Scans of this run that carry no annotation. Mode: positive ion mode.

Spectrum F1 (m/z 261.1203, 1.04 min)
261.121 <100>;
107.048 <51>;
136.074 <39>;
70.064 <17>;
154.072 <14>;
155.079 <11>;
113.070 <8>;
98.059 <7>;
119.048 <5>;
91.053 <5>;
233.127 <5>;
137.077 <4>;
108.051 <3>;
147.043 <3>;
188.105 <2>;
96.043 <2>;
153.064 <2>

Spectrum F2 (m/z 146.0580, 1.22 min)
146.059 <100>;
144.080 <21>;
91.054 <15>;
117.057 <8>;
77.037 <7>;
128.049 <6>;
118.064 <5>

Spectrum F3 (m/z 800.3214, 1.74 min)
280.096 <100>;
540.212 <25>;
540.713 <18>;
345.075 <11>;
410.154 <10>;
541.214 <9>;
281.099 <7>;
410.657 <5>;
363.086 <5>;
605.190 <3>;
283.105 <3>

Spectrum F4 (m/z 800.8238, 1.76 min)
280.096 <100>;
540.211 <23>;
540.712 <16>;
345.075 <12>;
410.155 <8>;
541.213 <8>;
281.099 <7>;
363.085 <6>;
410.655 <5>;
283.103 <5>;
605.191 <4>

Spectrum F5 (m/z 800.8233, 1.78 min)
280.097 <100>;
540.212 <22>;
540.715 <15>;
410.154 <11>;
345.076 <9>;
541.214 <7>;
281.099 <6>;
283.105 <5>;
363.086 <5>;
410.656 <5>;
605.190 <4>;
282.094 <3>

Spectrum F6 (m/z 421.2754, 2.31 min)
211.143 <100>;
185.128 <17>;
212.146 <11>;
86.096 <8>;
183.148 <6>

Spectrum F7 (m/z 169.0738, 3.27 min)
169.075 <100>;
115.053 <17>;
167.117 <16>;
149.106 <4>;
136.098 <3>

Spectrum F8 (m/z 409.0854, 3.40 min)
171.055 <100>;
211.143 <40>;
197.128 <16>;
198.052 <14>;
170.048 <13>;
409.089 <8>;
212.147 <8>;
172.058 <7>;
267.130 <5>;
86.095 <4>;
70.064 <4>;
183.149 <4>;
196.093 <4>;
173.052 <3>

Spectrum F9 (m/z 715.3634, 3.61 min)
313.107 <100>;
295.096 <96>;
505.232 <66>;
331.117 <57>;
523.242 <25>;
506.236 <17>;
314.111 <15>;
296.100 <10>;
249.091 <7>;
524.246 <6>;
84.959 <6>;
332.120 <6>;
285.111 <5>;
267.100 <4>

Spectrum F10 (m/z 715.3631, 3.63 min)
313.107 <100>;
295.096 <90>;
505.233 <69>;
331.118 <58>;
523.243 <21>;
506.236 <19>;
296.099 <14>;
314.109 <14>;
84.960 <7>;
524.249 <7>;
332.122 <6>;
267.101 <6>;
249.090 <5>

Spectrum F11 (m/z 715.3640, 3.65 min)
313.107 <100>;
295.096 <87>;
505.233 <70>;
331.117 <55>;
523.242 <21>;
506.237 <19>;
314.108 <13>;
296.100 <9>;
332.122 <7>;
524.246 <7>;
84.959 <5>;
285.112 <5>;
249.090 <4>;
267.101 <4>

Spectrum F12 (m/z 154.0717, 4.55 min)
154.074 <100>;
70.065 <40>;
110.060 <9>;
98.048 <5>

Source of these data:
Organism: Burkholderia
Acquired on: impact
Extract: ethyl acetate
Strain: Burkholderia cenocepacia J2315 hmgA variant
Time: 48 h
Genotype: hmgA variant
Medium: LB
Study: Burkholderia trimethoprim LB
